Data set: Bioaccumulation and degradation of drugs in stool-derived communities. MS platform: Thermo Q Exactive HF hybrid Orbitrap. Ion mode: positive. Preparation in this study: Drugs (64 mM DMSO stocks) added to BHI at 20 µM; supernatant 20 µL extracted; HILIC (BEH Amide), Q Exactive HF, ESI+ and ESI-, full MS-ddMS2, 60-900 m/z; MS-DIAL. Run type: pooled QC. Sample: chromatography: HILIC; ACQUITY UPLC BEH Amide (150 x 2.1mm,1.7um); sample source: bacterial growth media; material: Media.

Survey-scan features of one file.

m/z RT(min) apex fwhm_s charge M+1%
179.154 0.43 2.4e6 2 - -
283.154 0.43 2.3e6 4 - -
294.191 0.43 2.1e6 2 - -
315.180 0.43 2.0e6 3 - -
378.249 0.43 2.0e6 3 - -
422.348 0.43 1.9e6 1 - -
368.127 0.43 1.8e6 1 - -
243.123 0.43 1.8e6 2 - -
280.175 0.43 1.8e6 2 - -
287.149 0.43 1.7e6 2 - -
187.097 0.43 1.6e6 3 - -
143.070 0.43 1.6e6 1 - -
366.248 0.43 1.6e6 1 - -
231.123 0.43 1.6e6 2 - -
95.061 0.43 1.6e6 1 - -
223.133 0.43 1.5e6 3 - -
329.196 0.43 1.5e6 4 - -
170.118 0.43 1.4e6 1 - -
112.018 0.43 1.3e6 3 - -
420.223 0.43 1.3e6 3 - -
179.118 0.43 1.3e6 2 - -
345.191 0.43 1.2e6 4 - -
331.175 0.43 1.2e6 2 - -
199.096 0.43 1.1e6 4 - -
273.133 0.43 1.1e6 1 - -
259.154 0.43 1.0e6 2 - -
95.049 0.43 9.6e5 4 - -
362.181 0.43 9.3e5 3 - -
184.133 0.43 8.6e5 2 - -
163.112 0.43 8.6e5 3 - -
195.149 0.43 7.2e5 2 - -
149.096 0.43 6.9e5 3 - -
167.118 0.43 4.2e6 3 - -
385.026 0.43 3.8e6 1 - -
180.102 0.43 3.5e6 3 - -
265.097 0.43 3.1e6 2 - -
118.065 0.43 2.9e6 8 - -
110.522 0.43 2.5e6 6 - -
398.239 0.43 2.4e6 2 1 36
213.160 0.43 2.3e6 1 - -
326.920 0.43 2.2e6 3 - -
393.122 0.43 1.8e6 2 - -
258.126 0.43 1.7e6 1 - -
430.200 0.43 1.6e6 1 - -
366.212 0.43 1.4e6 3 - -
166.098 0.43 1.2e6 2 - -
354.213 0.43 1.2e6 2 - -
65.006 0.43 1.2e6 2 - -
193.134 0.43 1.1e6 2 - -
207.113 0.43 1.1e6 2 - -
209.128 0.43 9.5e5 9 - -
246.862 0.43 9.3e5 1 - -
468.280 0.43 6.8e5 2 - -
200.996 0.44 4.1e6 7 - -
284.139 0.44 3.1e6 2 - -
386.080 0.44 2.4e6 4 - -
210.113 0.44 1.9e6 6 - -
287.196 0.44 1.3e6 2 - -
196.133 0.44 1.0e6 1 - -
306.155 0.44 1.0e6 9 - -
183.113 0.45 2.3e6 7 - -
91.022 0.45 9.9e5 3 - -
146.081 0.45 5.3e5 2 - -
158.081 0.45 1.0e6 8 - -
135.092 0.45 5.9e5 6 - -
160.076 0.45 4.4e5 3 - -
114.092 0.46 4.5e6 6 - -
329.025 0.46 4.1e6 4 - -
188.093 0.46 2.5e6 3 - -
220.144 0.46 2.1e6 3 - -
370.052 0.46 1.9e6 3 - -
108.081 0.46 1.8e6 2 - -
535.150 0.46 1.3e6 2 - -
124.076 0.46 1.2e6 3 - -
188.074 0.46 1.2e6 7 - -
151.087 0.46 1.2e6 7 - -
133.076 0.46 1.1e6 2 - -
300.171 0.46 7.8e5 2 - -
192.113 0.46 5.6e5 6 - -
286.155 0.46 4.9e5 3 - -
358.176 0.46 4.4e5 3 - -
120.066 0.46 4.1e5 6 - -
122.097 0.46 5.0e6 3 1 9
128.071 0.46 2.0e6 9 - -
385.926 0.46 1.8e6 4 - -
140.107 0.46 1.1e6 2 - -
201.991 0.46 1.1e6 3 - -
266.082 0.46 7.3e5 2 - -
267.080 0.46 6.4e5 2 - -
198.124 0.46 5.3e5 6 - -
210.196 0.46 5.1e5 6 - -
336.084 0.46 5.1e5 3 - -
248.113 0.46 4.3e5 2 - -
145.955 0.46 4.2e5 5 - -
367.106 0.46 3.8e5 5 - -
283.022 0.46 3.6e5 4 - -
281.022 0.47 2.6e6 6 - -
233.103 0.47 1.2e6 7 - -
371.946 0.47 4.9e5 2 - -
94.808 0.47 4.6e5 2 - -
427.062 0.47 4.5e5 2 - -
74.061 0.47 4.0e5 6 - -
105.954 0.47 3.7e5 5 - -
160.964 0.47 3.5e5 2 - -
124.087 0.48 3.8e6 3 - -
239.995 0.48 2.2e6 6 - -
120.045 0.48 2.0e6 2 - -
138.091 0.48 1.7e6 3 - -
138.055 0.48 1.6e6 5 - -
326.079 0.48 1.5e6 4 - -
61.040 0.48 1.2e6 7 - -
199.189 0.48 1.1e6 14 - -
147.092 0.48 1.0e6 2 - -
201.123 0.48 7.8e5 2 - -
192.102 0.48 7.1e5 8 - -
239.011 0.48 5.6e5 3 - -
147.984 0.48 4.9e5 6 - -
136.112 0.48 3.5e5 4 - -
255.076 0.48 2.4e6 2 - -
103.956 0.48 9.3e5 6 - -
228.123 0.48 7.6e5 4 - -
232.118 0.48 5.7e5 6 - -
338.342 0.48 4.0e5 6 - -
172.956 0.48 3.4e5 4 - -
180.159 0.49 1.1e6 7 - -
315.191 0.49 9.7e5 2 - -
317.207 0.49 5.0e5 2 - -
158.154 0.49 4.1e5 5 - -
182.976 0.49 3.8e5 5 - -
168.102 0.50 9.4e5 8 - -
354.239 0.50 8.8e5 3 - -
327.191 0.50 7.0e5 3 - -
125.071 0.51 4.5e6 9 - -
114.055 0.51 3.2e6 2 - -
155.974 0.51 1.4e6 2 - -
301.176 0.51 1.2e6 3 - -
216.159 0.51 5.2e5 2 - -
197.001 0.51 4.2e6 2 - -
185.081 0.51 1.6e6 2 - -
185.128 0.51 1.2e6 5 - -
199.001 0.51 7.2e5 3 - -
297.053 0.51 6.8e5 5 - -
407.946 0.51 5.8e5 2 - -
442.983 0.51 4.7e5 3 - -
173.985 0.51 3.9e5 2 - -
156.066 0.51 3.9e5 4 - -
214.144 0.52 2.2e6 2 - -
303.043 0.52 1.3e6 2 - -
248.149 0.52 1.1e6 2 - -
340.223 0.52 9.7e5 2 - -
215.085 0.52 9.6e5 6 - -
253.155 0.52 8.9e5 3 - -
264.160 0.52 6.2e5 3 - -
384.347 0.52 5.8e5 7 - -
341.924 0.52 4.9e5 6 - -
121.065 0.52 4.4e5 2 - -
228.008 0.52 4.3e5 6 - -
680.480 0.52 3.6e5 5 - -
228.196 0.52 3.4e5 5 - -
202.144 0.53 5.0e6 2 1 10
164.071 0.53 2.7e6 2 - -
111.020 0.53 1.6e6 5 - -
310.093 0.53 1.0e6 3 - -
214.107 0.53 5.0e5 5 - -
207.124 0.53 4.8e5 5 - -
292.139 0.53 4.4e5 4 - -
100.112 0.53 4.0e5 6 - -
70.066 0.53 3.9e5 6 - -
163.087 0.53 3.8e5 2 - -
162.066 0.53 3.9e6 6 1 11
124.087 0.53 3.7e6 2 - -
121.076 0.53 1.4e6 5 - -
166.098 0.53 1.3e6 3 - -
116.071 0.53 1.3e6 9 - -
239.139 0.53 1.1e6 3 - -
112.018 0.53 7.2e5 4 - -
312.064 0.53 6.6e5 2 - -
326.207 0.53 5.5e5 2 - -
211.108 0.53 5.4e5 3 - -
226.107 0.53 5.2e5 2 - -
185.989 0.53 4.0e5 6 - -
237.123 0.53 3.7e5 6 - -
565.567 0.53 3.5e5 5 - -
258.134 0.53 3.5e5 4 - -
181.097 0.54 4.2e6 4 1 12
257.186 0.54 3.1e6 3 1 16
356.254 0.54 2.9e6 2 1 21
169.097 0.54 1.8e6 2 - -
188.128 0.54 1.8e6 2 - -
271.202 0.54 1.8e6 2 - -
236.128 0.54 1.6e6 3 - -
285.144 0.54 1.4e6 3 - -
275.139 0.54 1.1e6 3 - -
172.097 0.54 9.6e5 5 - -
398.227 0.54 8.9e5 2 - -
516.248 0.54 8.7e5 2 - -
98.060 0.54 8.0e5 5 - -
390.238 0.54 6.7e5 2 - -
225.123 0.54 6.6e5 4 - -
171.113 0.54 6.4e5 2 - -
200.128 0.54 6.0e5 3 - -
97.515 0.54 5.6e5 2 - -
111.056 0.54 5.6e5 2 - -
300.134 0.54 5.5e5 3 - -
291.171 0.54 5.3e5 3 - -
212.128 0.54 5.3e5 2 - -
265.155 0.54 4.3e5 2 - -
99.014 0.54 4.1e5 3 - -
142.123 0.54 3.4e5 6 - -
234.134 0.55 2.1e6 2 - -
342.239 0.55 1.0e6 2 - -
227.011 0.55 9.0e5 2 - -
299.160 0.55 7.7e5 3 - -
343.223 0.55 6.0e5 2 - -
279.170 0.55 5.0e5 2 - -
324.192 0.55 5.0e5 2 - -
273.145 0.55 4.4e5 2 - -
200.092 0.55 4.0e5 4 - -
475.259 0.55 4.0e5 2 - -
300.202 0.55 3.9e5 2 - -
196.957 0.55 3.1e6 4 - -
361.048 0.55 3.1e6 2 - -
384.213 0.55 3.0e6 7 - -
169.061 0.55 1.8e6 2 - -
152.034 0.55 1.7e6 2 - -
167.082 0.55 1.3e6 2 - -
155.082 0.55 1.3e6 4 - -
230.139 0.55 1.2e6 2 - -
116.082 0.55 6.8e5 3 - -
233.988 0.55 6.6e5 2 - -
180.113 0.55 4.4e5 4 - -
275.160 0.55 4.2e5 2 - -
239.149 0.55 3.8e5 2 - -
136.062 0.55 3.4e5 2 - -
117.006 0.56 4.3e6 1 - -
128.514 0.56 4.2e6 1 - -
217.977 0.56 2.8e6 2 - -
175.983 0.56 2.2e6 3 - -
144.102 0.56 1.7e6 5 - -
326.086 0.56 1.5e6 2 - -
134.956 0.56 1.4e6 1 - -
199.144 0.56 7.1e5 2 - -
328.083 0.56 7.0e5 2 - -
135.055 0.56 5.7e5 4 - -
223.108 0.56 4.4e5 3 - -
147.007 0.56 3.7e6 1 - -
252.123 0.56 2.7e6 5 - -
319.186 0.56 1.5e6 2 - -
194.129 0.56 1.0e6 7 - -
273.181 0.56 8.9e5 2 - -
287.196 0.58 4.6e6 2 - -
101.079 0.58 4.0e6 4 - -
221.973 0.58 3.5e6 3 - -
324.876 0.58 2.1e6 8 - -
178.090 0.58 4.8e6 3 - -
402.890 0.58 4.2e6 4 - -
165.501 0.58 3.7e6 4 - -
365.902 0.58 2.7e6 3 - -
145.986 0.59 4.4e6 4 - -
63.007 0.59 2.8e6 8 - -
81.004 0.60 2.7e6 4 - -
62.019 0.60 4.7e6 6 - -
373.007 0.60 2.8e6 2 - -
83.017 0.60 2.1e6 8 - -
260.956 0.61 3.1e6 2 - -
255.963 0.61 2.8e6 6 - -
161.027 0.61 2.5e6 5 - -
297.963 0.61 1.7e6 5 - -
274.184 0.61 1.7e6 8 - -
124.076 0.62 3.9e6 5 - -
134.956 0.62 1.7e6 9 - -
181.097 0.62 1.3e6 5 - -
65.994 0.63 3.2e6 6 - -
157.071 0.63 4.7e6 6 - -
62.990 0.63 3.7e6 8 - -
157.047 0.63 3.4e6 6 - -
157.000 0.63 3.0e6 3 - -
158.063 0.63 2.9e6 3 - -
157.023 0.63 2.3e6 5 - -
154.086 0.64 3.8e6 9 - -
162.077 0.64 3.2e6 4 - -
115.050 0.64 2.5e6 4 - -
273.181 0.64 1.7e6 6 - -
223.969 0.64 1.7e6 6 - -
334.974 0.64 1.3e6 2 - -
257.963 0.66 3.7e6 2 - -
146.060 0.66 3.1e6 4 - -
305.171 0.66 2.6e6 10 - -
204.123 0.66 2.3e6 3 - -
160.097 0.66 2.1e6 3 - -
259.165 0.66 1.9e6 4 - -
186.076 0.66 1.8e6 3 - -
365.903 0.66 1.7e6 5 - -
301.118 0.66 1.7e6 4 - -
197.129 0.66 1.3e6 3 - -
138.091 0.67 3.7e6 5 - -
292.104 0.67 2.1e6 2 - -
176.951 0.68 1.0e6 7 - -
339.137 0.68 2.9e6 3 - -
456.052 0.68 1.0e6 2 - -
167.082 0.69 4.8e6 3 - -
218.139 0.69 3.9e6 5 - -
114.092 0.69 1.6e6 52 - -
117.006 0.69 1.5e6 2 - -
221.968 0.69 1.1e6 8 - -
135.499 0.70 3.5e6 3 - -
126.494 0.70 1.6e6 5 - -
204.087 0.70 9.8e5 3 - -
313.143 0.70 7.4e5 9 - -
229.155 0.70 1.4e6 5 - -
421.244 0.70 8.1e5 4 - -
227.139 0.71 4.1e6 6 - -
379.238 0.71 3.9e6 3 - -
217.977 0.71 2.9e6 7 - -
149.071 0.71 2.9e6 3 - -
128.514 0.71 2.2e6 5 - -
108.045 0.71 1.5e6 4 - -
172.097 0.71 1.3e6 3 - -
188.092 0.71 1.3e6 4 - -
260.976 0.71 6.9e5 3 - -
196.957 0.72 2.6e6 8 - -
207.186 0.72 2.2e6 4 - -
175.983 0.72 1.7e6 10 - -
208.097 0.72 1.2e6 3 - -
278.014 0.72 6.6e5 2 - -
212.092 0.72 6.0e5 7 - -
333.057 0.72 5.8e5 2 - -
292.030 0.72 5.4e5 3 - -
128.071 0.72 2.0e6 6 - -
198.113 0.72 1.2e6 6 - -
236.095 0.72 8.6e5 2 - -
301.176 0.72 5.6e5 3 - -
108.001 0.72 5.5e5 4 - -
173.128 0.73 3.8e6 3 - -
199.975 0.73 1.2e6 2 - -
201.123 0.73 1.1e6 4 - -
263.999 0.73 1.1e6 2 - -
368.902 0.73 7.2e5 2 - -
168.065 0.73 6.9e5 7 - -
372.232 0.73 5.5e5 2 - -
331.915 0.74 9.6e5 3 - -
342.075 0.74 7.1e5 3 - -
218.976 0.74 6.1e5 6 - -
213.102 0.74 6.0e5 6 - -
227.011 0.74 4.0e5 2 - -
537.536 0.74 3.9e5 6 - -
358.234 0.74 3.8e5 4 - -
531.156 0.74 2.4e6 2 1 26
241.170 0.74 1.5e6 4 - -
370.234 0.74 1.4e6 6 - -
309.156 0.74 1.0e6 4 - -
296.135 0.74 9.3e5 5 - -
301.048 0.74 7.9e5 3 - -
260.999 0.74 4.5e5 4 - -
169.977 0.74 4.4e5 6 - -
132.066 0.74 4.2e5 3 - -
156.066 0.75 2.9e6 2 - -
174.076 0.75 1.6e6 3 - -
511.255 0.75 1.0e6 3 - -
163.087 0.75 5.5e5 3 - -
291.135 0.75 5.2e5 7 - -
218.154 0.75 4.7e5 3 - -
211.123 0.76 1.7e6 5 - -
111.020 0.76 8.1e5 7 - -
296.069 0.76 5.8e5 3 - -
103.956 0.76 5.1e5 2 - -
439.133 0.76 4.4e5 2 - -
387.203 0.76 4.3e5 3 - -
224.139 0.76 3.6e5 4 - -
169.076 0.76 3.0e6 5 - -
180.102 0.76 8.1e5 5 - -
252.123 0.76 6.7e5 5 - -
288.134 0.76 5.7e5 3 - -
112.018 0.76 5.1e5 3 - -
225.142 0.76 4.3e5 2 - -
97.040 0.76 4.2e5 5 - -
80.021 0.77 5.0e6 3 - -
158.081 0.77 2.0e6 4 - -
159.113 0.77 1.1e6 4 - -
291.155 0.77 1.1e6 5 - -
324.876 0.77 4.8e5 3 - -
111.056 0.77 3.9e5 5 - -
345.079 0.77 3.8e5 2 - -
88.112 0.78 3.7e6 10 - -
247.107 0.78 7.6e5 4 - -
235.108 0.78 6.5e5 3 - -
89.507 0.78 5.9e5 16 - -
109.076 0.78 5.6e5 5 - -
359.266 0.78 5.5e5 5 - -
264.983 0.78 4.4e5 2 - -
184.986 0.78 3.7e6 17 1 7
227.154 0.78 3.6e6 6 1 20
79.035 0.78 2.6e6 3 - -
176.092 0.78 1.9e6 3 - -
261.145 0.78 7.2e5 7 - -
70.066 0.78 6.5e5 9 - -
130.159 0.78 6.2e5 4 - -
205.170 0.79 4.0e6 6 1 13
130.086 0.79 1.6e6 5 - -
287.889 0.79 9.5e5 10 - -
